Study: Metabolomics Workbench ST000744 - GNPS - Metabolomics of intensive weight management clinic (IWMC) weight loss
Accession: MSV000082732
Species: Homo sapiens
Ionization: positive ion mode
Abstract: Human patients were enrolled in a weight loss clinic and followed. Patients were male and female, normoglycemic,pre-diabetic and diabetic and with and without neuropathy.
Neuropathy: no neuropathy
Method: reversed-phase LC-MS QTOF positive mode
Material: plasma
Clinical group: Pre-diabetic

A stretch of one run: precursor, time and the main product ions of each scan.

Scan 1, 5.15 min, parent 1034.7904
```text
mz 413.2677 intens 0.08
mz 414.2768 intens 0.07
mz 514.4614 intens 0.11
mz 638.4538 intens 0.26
mz 643.2830 intens 0.08
mz 643.3066 intens 0.08
mz 644.2986 intens 0.25
mz 697.5243 intens 1.00
mz 698.5024 intens 0.04
mz 698.5335 intens 0.20
mz 723.5477 intens 0.04
mz 1034.7988 intens 0.67
```

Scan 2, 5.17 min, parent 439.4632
```text
mz 59.0644 intens 0.13
mz 67.0561 intens 0.07
mz 88.1134 intens 0.95
mz 95.0816 intens 0.05
mz 102.1310 intens 0.04
mz 155.0316 intens 0.07
mz 174.0462 intens 0.07
mz 261.0394 intens 0.03
mz 338.3403 intens 0.03
mz 352.3380 intens 0.03
mz 352.3634 intens 0.24
mz 361.3362 intens 0.03
mz 379.1328 intens 0.47
mz 379.2657 intens 0.24
mz 379.2881 intens 0.53
mz 379.7569 intens 0.14
mz 397.2826 intens 0.07
mz 421.3695 intens 0.07
mz 439.4666 intens 1.00
```

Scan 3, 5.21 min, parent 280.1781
```text
mz 121.0289 intens 0.05
mz 122.0316 intens 0.04
mz 149.0235 intens 0.98
mz 150.0270 intens 1.00
mz 205.0855 intens 0.06
mz 206.0908 intens 0.16
```

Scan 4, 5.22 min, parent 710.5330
```text
mz 88.1150 intens 0.01
mz 527.4811 intens 0.07
mz 569.4750 intens 0.06
mz 650.4664 intens 0.09
mz 651.4681 intens 0.05
mz 651.4981 intens 0.04
mz 664.4701 intens 0.04
mz 697.5154 intens 0.31
mz 701.5695 intens 0.04
mz 701.5863 intens 0.04
mz 702.5736 intens 0.01
mz 710.5398 intens 1.00
```

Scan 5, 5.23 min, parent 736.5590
```text
mz 184.0737 intens 0.18
mz 678.5065 intens 1.00
mz 736.5613 intens 0.23
```

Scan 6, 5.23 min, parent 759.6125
```text
mz 184.0729 intens 0.23
mz 701.5598 intens 1.00
mz 759.6097 intens 0.22
```

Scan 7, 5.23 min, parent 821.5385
```text
mz 184.0716 intens 0.16
mz 219.1707 intens 0.13
mz 220.1765 intens 0.07
mz 221.1730 intens 0.03
mz 451.2216 intens 0.06
mz 540.4691 intens 0.15
mz 566.3435 intens 0.03
mz 568.3398 intens 0.07
mz 578.3932 intens 0.05
mz 664.4703 intens 0.22
mz 701.5490 intens 0.06
mz 701.5774 intens 0.09
mz 702.5579 intens 0.08
mz 703.5373 intens 0.08
mz 703.5710 intens 0.04
mz 723.5059 intens 0.06
mz 723.5441 intens 1.00
mz 739.5175 intens 0.39
mz 740.0337 intens 0.15
mz 761.4870 intens 0.04
mz 786.5007 intens 0.04
mz 786.5198 intens 0.19
mz 804.4894 intens 0.08
```

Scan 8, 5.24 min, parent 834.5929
```text
mz 184.0740 intens 0.09
mz 185.0699 intens 0.01
mz 220.1761 intens 0.01
mz 236.2344 intens 0.04
mz 264.2770 intens 0.03
mz 492.4752 intens 0.23
mz 510.4728 intens 0.03
mz 510.4991 intens 0.04
mz 540.4832 intens 0.01
mz 649.5190 intens 0.02
mz 654.5404 intens 0.02
mz 664.4573 intens 0.03
mz 702.5474 intens 0.02
mz 703.5738 intens 0.08
mz 705.4011 intens 0.03
mz 724.5556 intens 0.03
mz 776.4946 intens 0.02
mz 776.5309 intens 0.01
mz 776.5670 intens 0.13
mz 781.5630 intens 0.05
mz 781.6183 intens 0.01
mz 816.5494 intens 0.02
mz 816.5826 intens 0.22
mz 816.6293 intens 0.04
mz 817.4880 intens 0.01
mz 817.5164 intens 0.02
mz 817.5455 intens 0.05
mz 834.5945 intens 1.00
```

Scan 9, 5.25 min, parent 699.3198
```text
mz 184.0705 intens 1.00
mz 421.3374 intens 0.23
mz 515.4610 intens 0.26
mz 516.4648 intens 0.45
mz 516.4949 intens 0.06
mz 638.4525 intens 0.72
mz 675.5673 intens 0.15
mz 682.3925 intens 0.59
mz 682.4135 intens 0.22
mz 697.5477 intens 0.60
```

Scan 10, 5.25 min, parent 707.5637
```text
mz 184.0719 intens 0.01
mz 429.2433 intens 0.01
mz 494.4836 intens 0.01
mz 494.5022 intens 0.01
mz 500.4658 intens 0.01
mz 500.4824 intens 0.01
mz 500.5054 intens 0.01
mz 518.4824 intens 0.01
mz 524.4991 intens 0.13
mz 648.4971 intens 0.18
mz 690.4268 intens 0.01
mz 705.3016 intens 0.01
mz 705.3392 intens 0.01
mz 707.5661 intens 1.00
```

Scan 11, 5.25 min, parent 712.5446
```text
mz 184.0735 intens 0.32
mz 518.4921 intens 0.04
mz 540.4764 intens 0.15
mz 664.4662 intens 0.30
mz 701.5575 intens 1.00
mz 702.5539 intens 0.06
mz 712.5374 intens 0.65
```

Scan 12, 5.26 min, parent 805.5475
```text
mz 184.0712 intens 0.04
mz 540.4735 intens 0.10
mz 664.4688 intens 0.22
mz 723.5411 intens 0.96
mz 805.5446 intens 1.00
```

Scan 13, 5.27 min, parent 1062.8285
```text
mz 184.0730 intens 0.12
mz 540.4758 intens 0.04
mz 664.4685 intens 0.10
mz 701.5601 intens 1.00
mz 702.5603 intens 0.17
mz 723.5408 intens 0.75
mz 724.5510 intens 0.14
mz 1062.8248 intens 0.58
```

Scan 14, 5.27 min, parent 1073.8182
```text
mz 540.4763 intens 0.05
mz 664.4659 intens 0.16
mz 723.5406 intens 1.00
mz 724.5396 intens 0.20
mz 1073.8141 intens 0.60
```

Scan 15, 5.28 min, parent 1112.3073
```text
mz 540.4642 intens 0.03
mz 664.4518 intens 0.05
mz 664.4849 intens 0.02
mz 665.4855 intens 0.02
mz 720.5378 intens 0.02
mz 723.5464 intens 0.59
mz 724.5396 intens 0.21
mz 739.5058 intens 0.03
mz 800.5109 intens 0.03
mz 1052.2886 intens 0.02
mz 1081.8068 intens 0.09
mz 1082.2974 intens 0.07
mz 1112.3120 intens 1.00
```

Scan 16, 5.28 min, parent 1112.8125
```text
mz 540.4667 intens 0.04
mz 664.4710 intens 0.07
mz 665.4756 intens 0.06
mz 723.5364 intens 0.58
mz 724.5389 intens 0.32
mz 725.5471 intens 0.09
mz 800.5388 intens 0.02
mz 863.5167 intens 0.02
mz 1052.2551 intens 0.02
mz 1081.8097 intens 0.11
mz 1081.8408 intens 0.03
mz 1082.3195 intens 0.04
mz 1082.7814 intens 0.03
mz 1082.8206 intens 0.04
mz 1112.8120 intens 1.00
```

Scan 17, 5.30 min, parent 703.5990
```text
mz 184.0728 intens 1.00
mz 185.0760 intens 0.36
mz 186.0771 intens 0.16
mz 685.5540 intens 0.05
```

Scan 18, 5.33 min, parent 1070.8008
```text
mz 518.4888 intens 0.01
mz 664.4556 intens 0.03
mz 679.4006 intens 0.02
mz 679.4415 intens 0.03
mz 680.3931 intens 0.03
mz 680.4213 intens 0.01
mz 691.0037 intens 0.01
mz 715.5097 intens 0.01
mz 720.5212 intens 0.04
mz 720.5457 intens 0.06
mz 721.0286 intens 0.01
mz 723.5356 intens 0.04
mz 723.5674 intens 0.05
mz 724.5233 intens 0.01
mz 724.5633 intens 0.01
mz 812.5583 intens 0.01
mz 863.5046 intens 0.02
mz 863.5668 intens 0.01
mz 882.6257 intens 0.02
mz 1070.7998 intens 1.00
```

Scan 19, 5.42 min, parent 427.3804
```text
mz 105.0356 intens 0.07
mz 121.1123 intens 0.06
mz 139.1109 intens 0.17
mz 139.1190 intens 0.04
mz 185.1161 intens 1.00
mz 203.1218 intens 0.07
mz 203.1339 intens 0.04
mz 297.2458 intens 0.09
mz 315.2517 intens 0.43
mz 363.3193 intens 0.03
mz 383.1880 intens 0.10
mz 409.3664 intens 0.18
mz 427.3856 intens 0.91
```

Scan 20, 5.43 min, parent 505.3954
```text
mz 59.0630 intens 1.00
mz 223.1543 intens 0.05
mz 414.2521 intens 0.05
mz 445.4208 intens 0.07
mz 447.3770 intens 0.04
mz 447.3860 intens 0.09
mz 470.3745 intens 0.25
```

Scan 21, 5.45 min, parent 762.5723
```text
mz 184.0732 intens 0.18
mz 704.5233 intens 1.00
mz 762.5773 intens 0.63
```

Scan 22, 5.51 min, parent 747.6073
```text
mz 184.0724 intens 0.32
mz 689.5540 intens 0.37
mz 729.5914 intens 0.03
mz 747.6024 intens 1.00
```

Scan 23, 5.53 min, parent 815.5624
```text
mz 184.0720 intens 0.27
mz 185.0708 intens 0.04
mz 219.1757 intens 0.24
mz 233.1858 intens 0.06
mz 626.5170 intens 0.05
mz 728.5696 intens 0.06
mz 730.5407 intens 0.39
mz 732.5554 intens 0.05
mz 744.5604 intens 0.06
mz 752.5193 intens 0.06
mz 755.5052 intens 0.04
mz 756.4574 intens 0.04
mz 756.5283 intens 0.05
mz 756.5471 intens 0.08
mz 756.5720 intens 0.09
mz 757.5514 intens 1.00
mz 798.5419 intens 0.04
mz 804.5582 intens 0.03
```

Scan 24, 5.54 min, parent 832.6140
```text
mz 184.0724 intens 0.42
mz 429.2400 intens 0.03
mz 563.3504 intens 0.05
mz 607.4162 intens 0.04
mz 632.4206 intens 0.04
mz 646.4335 intens 0.05
mz 647.4463 intens 0.05
mz 647.4935 intens 0.05
mz 649.5084 intens 0.03
mz 676.4343 intens 0.03
mz 687.4725 intens 0.14
mz 691.4893 intens 0.07
mz 695.3657 intens 0.04
mz 730.5227 intens 0.05
mz 730.5537 intens 0.05
mz 731.5447 intens 0.33
mz 732.4806 intens 0.04
mz 732.5451 intens 0.04
mz 750.5536 intens 0.10
mz 750.6027 intens 0.03
mz 752.5381 intens 0.06
mz 773.5040 intens 0.06
mz 774.5637 intens 1.00
mz 774.6153 intens 0.04
mz 788.5006 intens 0.07
mz 829.9351 intens 0.04
```

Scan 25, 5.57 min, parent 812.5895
```text
mz 184.0724 intens 0.12
mz 754.5386 intens 1.00
mz 812.5894 intens 0.51
```

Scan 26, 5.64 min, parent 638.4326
```text
mz 271.2075 intens 0.03
mz 279.1148 intens 0.04
mz 335.1755 intens 0.05
mz 453.1279 intens 0.08
mz 509.1860 intens 0.24
mz 565.2469 intens 0.16
mz 621.3104 intens 1.00
mz 638.4384 intens 0.16
```

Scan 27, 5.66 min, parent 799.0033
```text
mz 124.9977 intens 0.05
mz 149.0226 intens 0.20
mz 164.9518 intens 0.08
mz 167.0339 intens 0.04
mz 184.0738 intens 1.00
mz 391.2834 intens 0.57
mz 391.3152 intens 0.17
mz 507.3635 intens 0.07
mz 613.5156 intens 0.15
```

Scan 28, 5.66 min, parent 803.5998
```text
mz 184.0730 intens 0.03
mz 219.1743 intens 1.00
mz 220.1780 intens 0.81
mz 221.1807 intens 0.21
mz 620.4750 intens 0.17
mz 730.4730 intens 0.04
mz 744.4657 intens 0.19
mz 786.5349 intens 0.38
```

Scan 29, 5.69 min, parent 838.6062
```text
mz 184.0730 intens 0.10
mz 780.5558 intens 1.00
mz 838.6071 intens 0.31
```

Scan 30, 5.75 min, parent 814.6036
```text
mz 184.0731 intens 0.12
mz 756.5547 intens 1.00
mz 814.6064 intens 0.26
```
